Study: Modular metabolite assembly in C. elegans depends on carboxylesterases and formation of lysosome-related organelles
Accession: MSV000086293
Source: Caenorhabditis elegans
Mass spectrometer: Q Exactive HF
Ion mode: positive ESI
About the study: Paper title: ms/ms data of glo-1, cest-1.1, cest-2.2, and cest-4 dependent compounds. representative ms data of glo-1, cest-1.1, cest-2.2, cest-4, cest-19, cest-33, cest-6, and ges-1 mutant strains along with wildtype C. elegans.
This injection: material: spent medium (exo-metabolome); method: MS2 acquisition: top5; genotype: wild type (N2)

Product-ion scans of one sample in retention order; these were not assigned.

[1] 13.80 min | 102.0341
++++, >50%: 56.966
+++, 15-50%: 70.013, 79.018
++, 4-15%: 56.058, 60.958, 74.061, 84.089, 88.024
+, <4%: 55.055, 57.071, 59.007, 61.008, 61.040, 74.976

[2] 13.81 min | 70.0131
++++, >50%: 56.966, 67.511
+++, 15-50%: 58.505
+, <4%: 51.886, 55.225, 57.936, 60.061, 64.608

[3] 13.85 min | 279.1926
++++, >50%: 279.193
++, 4-15%: 69.070, 80.948, 95.086, 121.101, 213.229

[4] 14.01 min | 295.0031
++++, >50%: 252.993, 280.988, 295.003
+++, 15-50%: 263.248
++, 4-15%: 234.982
+, <4%: 86.097, 92.037, 200.013, 263.213, 263.217, 277.228, 277.262, 281.221

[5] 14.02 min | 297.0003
++++, >50%: 254.990, 282.985
+++, 15-50%: 297.000
++, 4-15%: 232.928, 281.050, 283.031, 283.054
+, <4%: 62.001, 73.047, 109.101, 135.117, 177.895, 214.917, 233.100, 236.977, 265.021, 280.227, 291.880

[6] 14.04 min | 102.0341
++++, >50%: 56.966
+++, 15-50%: 70.013, 79.018
++, 4-15%: 60.958, 84.089, 88.024
+, <4%: 55.055, 56.058, 61.008, 61.040, 74.061

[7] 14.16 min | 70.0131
++++, >50%: 56.966, 67.511
+++, 15-50%: 58.505
+, <4%: 51.541, 51.881

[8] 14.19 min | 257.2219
++++, >50%: 257.222
+++, 15-50%: 170.190, 239.212
++, 4-15%: 61.040, 213.196
+, <4%: 73.040, 95.086, 97.101, 99.056, 109.101, 126.091, 179.143, 184.085, 184.903, 196.170, 196.206

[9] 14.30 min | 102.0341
++++, >50%: 56.966
+++, 15-50%: 70.013, 79.018
++, 4-15%: 60.958, 74.060, 84.089, 88.024
+, <4%: 55.055, 56.058, 60.045, 61.008, 61.041, 85.065, 97.008

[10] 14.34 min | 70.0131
++++, >50%: 56.966, 67.511
+++, 15-50%: 58.505
+, <4%: 54.767, 54.834, 57.357, 57.936, 68.012

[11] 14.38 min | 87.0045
++++, >50%: 69.071
+++, 15-50%: 72.938
++, 4-15%: 53.003, 59.050, 77.999, 87.005
+, <4%: 55.000, 55.935, 58.962, 67.055

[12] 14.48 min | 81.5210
++++, >50%: 56.966
+++, 15-50%: 79.055
++, 4-15%: 53.039
+, <4%: 53.003, 54.035, 55.055, 65.039, 66.047, 68.012, 70.013, 79.018

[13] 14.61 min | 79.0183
++++, >50%: 56.966, 63.998, 67.511, 79.022
+++, 15-50%: 53.039, 58.505, 61.011, 76.516
++, 4-15%: 53.003, 54.859, 57.935, 62.019, 74.938
+, <4%: 63.964

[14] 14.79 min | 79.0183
++++, >50%: 56.966, 63.998, 67.511, 79.022
+++, 15-50%: 53.039, 58.505, 76.516
++, 4-15%: 51.024, 53.003, 61.011, 66.372

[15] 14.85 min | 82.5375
++++, >50%: 55.055
++, 4-15%: 56.966, 68.012, 71.030, 80.058
+, <4%: 53.003, 53.040, 54.042, 58.962, 59.007, 72.938

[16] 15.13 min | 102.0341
++++, >50%: 56.966
+++, 15-50%: 79.018
++, 4-15%: 60.958, 70.013, 84.089, 88.024
+, <4%: 55.055, 56.058, 59.007, 61.008, 61.040, 74.061

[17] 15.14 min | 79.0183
++++, >50%: 56.966, 63.998, 67.510, 79.022
+++, 15-50%: 53.039, 58.505, 61.011, 76.516
++, 4-15%: 51.024, 53.003, 57.936, 72.316, 72.597, 73.547, 75.539, 77.039

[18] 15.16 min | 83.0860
++++, >50%: 55.055
++, 4-15%: 53.003, 53.039, 83.086
+, <4%: 60.022, 60.958, 61.032, 71.030, 72.938, 78.964

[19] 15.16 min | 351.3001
++++, >50%: 351.300
+++, 15-50%: 333.290
++, 4-15%: 291.279

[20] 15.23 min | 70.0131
++++, >50%: 56.966, 67.511
+++, 15-50%: 58.505
+, <4%: 53.229, 57.935

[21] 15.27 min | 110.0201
++++, >50%: 87.004
+++, 15-50%: 77.999
++, 4-15%: 96.010
+, <4%: 68.058, 68.994, 72.938, 74.998, 90.948

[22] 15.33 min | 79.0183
++++, >50%: 56.966, 63.998, 67.511, 79.022
+++, 15-50%: 53.039, 58.505, 61.011, 76.516
++, 4-15%: 51.024, 53.003, 58.820, 61.014, 77.039
+, <4%: 66.616, 74.938

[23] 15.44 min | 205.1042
++++, >50%: 177.073, 205.104
+++, 15-50%: 113.964
++, 4-15%: 75.027, 93.037
+, <4%: 84.960, 103.055, 131.974

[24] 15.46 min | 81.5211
++++, >50%: 56.966
+++, 15-50%: 79.055
++, 4-15%: 53.039
+, <4%: 53.003, 54.035, 55.055, 59.007, 65.039, 66.047, 68.012, 70.013, 79.018

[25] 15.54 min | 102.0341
++++, >50%: 56.966
+++, 15-50%: 70.013, 79.018
++, 4-15%: 56.058, 84.089, 88.024
+, <4%: 55.055, 57.071, 60.958, 61.008, 61.040, 68.012, 74.061, 92.037

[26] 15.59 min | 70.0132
++++, >50%: 56.966, 67.511
+++, 15-50%: 58.505
+, <4%: 51.702, 57.112, 57.935, 61.978, 66.478

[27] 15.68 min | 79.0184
++++, >50%: 56.966, 63.998, 67.511, 79.022
+++, 15-50%: 53.039, 58.505, 61.011, 76.516
++, 4-15%: 51.024, 53.003, 55.347, 57.935, 62.019, 72.938, 74.938, 77.039

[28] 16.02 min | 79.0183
++++, >50%: 56.965, 63.998, 67.511, 79.022
+++, 15-50%: 53.039, 58.505, 61.012, 76.516
++, 4-15%: 51.639, 53.003, 57.828, 57.936, 62.019, 67.076, 70.013, 74.325, 74.938, 77.039

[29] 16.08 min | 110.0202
++++, >50%: 87.005
+++, 15-50%: 77.999
++, 4-15%: 90.948, 96.010
+, <4%: 68.058, 72.938, 74.998, 92.030

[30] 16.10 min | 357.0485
++++, >50%: 73.047, 91.058
+++, 15-50%: 324.986, 342.998
++, 4-15%: 287.007, 341.018
+, <4%: 61.011, 62.990, 92.030, 114.074, 244.116, 249.270, 285.010, 290.997

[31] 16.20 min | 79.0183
++++, >50%: 56.966, 63.998, 67.510, 79.022
+++, 15-50%: 53.003, 53.039, 58.505, 61.011, 76.516
++, 4-15%: 50.981, 51.024, 55.019, 57.936, 62.019, 74.938, 77.039

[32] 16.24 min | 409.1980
++++, >50%: 409.198
++, 4-15%: 75.980, 84.015, 95.086, 109.102, 135.080, 149.133, 177.164, 184.074, 203.180, 231.178, 351.224, 377.316, 378.180, 391.334

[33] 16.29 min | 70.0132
++++, >50%: 56.966, 58.505, 67.511
+, <4%: 52.542, 57.935

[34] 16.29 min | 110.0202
++++, >50%: 87.005
+++, 15-50%: 77.999
++, 4-15%: 90.948, 96.010
+, <4%: 67.055, 68.058, 72.938

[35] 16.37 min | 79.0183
++++, >50%: 56.966, 63.998, 67.511, 79.022
+++, 15-50%: 53.003, 53.039, 58.505, 61.011, 76.516
++, 4-15%: 51.024, 55.019, 57.936, 59.675, 62.019, 64.795, 73.173, 74.938, 77.039
+, <4%: 54.135, 73.709, 76.773

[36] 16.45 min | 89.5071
++++, >50%: 72.938, 87.005
+++, 15-50%: 74.998
++, 4-15%: 55.935, 60.959, 65.993, 71.930, 72.082, 77.999, 84.004
+, <4%: 60.909

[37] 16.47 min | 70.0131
++++, >50%: 56.966, 67.511
+++, 15-50%: 58.505
+, <4%: 50.123, 52.153, 57.936, 59.398

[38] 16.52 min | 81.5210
++++, >50%: 56.966
+++, 15-50%: 79.055
++, 4-15%: 53.039
+, <4%: 53.003, 54.035, 55.055, 65.039, 66.047, 68.012, 70.013, 79.018

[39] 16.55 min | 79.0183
++++, >50%: 56.966, 63.998, 79.022
+++, 15-50%: 53.003, 53.039, 58.505, 61.011, 67.511, 76.516
++, 4-15%: 52.261, 64.863

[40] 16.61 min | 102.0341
++++, >50%: 56.966
+++, 15-50%: 79.018
++, 4-15%: 70.013, 88.024
+, <4%: 55.055, 56.058, 59.007, 60.958, 61.008, 61.040, 68.012, 74.061, 74.976, 84.089

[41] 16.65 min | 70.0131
++++, >50%: 56.966, 67.511
+++, 15-50%: 58.505
+, <4%: 57.935

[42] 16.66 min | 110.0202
++++, >50%: 87.005
+++, 15-50%: 77.999
++, 4-15%: 72.938, 90.948, 96.010
+, <4%: 67.055, 68.058, 74.998

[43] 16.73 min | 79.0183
++++, >50%: 56.966, 63.998, 67.511, 79.022
+++, 15-50%: 53.003, 53.039, 58.505, 61.011
++, 4-15%: 50.692, 51.024, 51.809, 54.137, 57.936, 58.503, 67.151, 67.381, 74.938, 76.516

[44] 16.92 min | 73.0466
++++, >50%: 55.055
+++, 15-50%: 59.522
++, 4-15%: 53.463, 59.002, 61.011, 62.990, 64.628, 68.527, 69.608, 71.030, 73.047

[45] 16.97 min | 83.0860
++++, >50%: 55.055
++, 4-15%: 53.003, 60.958, 83.086
+, <4%: 53.039, 72.938

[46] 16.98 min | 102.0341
++++, >50%: 56.966
+++, 15-50%: 79.018, 88.024
++, 4-15%: 70.013
+, <4%: 56.058, 60.958, 61.040, 68.012, 74.061, 77.017, 84.089

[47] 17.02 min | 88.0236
++++, >50%: 70.066
+++, 15-50%: 86.007
++, 4-15%: 70.074, 79.932

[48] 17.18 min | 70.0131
++++, >50%: 56.966, 67.511
+++, 15-50%: 58.505
++, 4-15%: 57.936
+, <4%: 59.079, 61.474

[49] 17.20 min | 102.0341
++++, >50%: 56.966
+++, 15-50%: 79.018
++, 4-15%: 70.013, 88.024
+, <4%: 56.058, 60.958, 61.008, 61.040, 74.061, 84.089

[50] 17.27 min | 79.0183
++++, >50%: 56.966, 63.998, 79.022
+++, 15-50%: 53.003, 53.039, 58.505, 61.011, 67.511
++, 4-15%: 52.553, 62.019, 74.938, 76.516, 77.039

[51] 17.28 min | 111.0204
++++, >50%: 88.005
+++, 15-50%: 97.010
++, 4-15%: 55.055, 69.071, 78.999, 87.005
+, <4%: 53.039, 55.019, 56.965, 57.936, 70.013, 70.066, 77.999, 79.018, 83.050, 83.086, 91.055, 93.070, 106.015
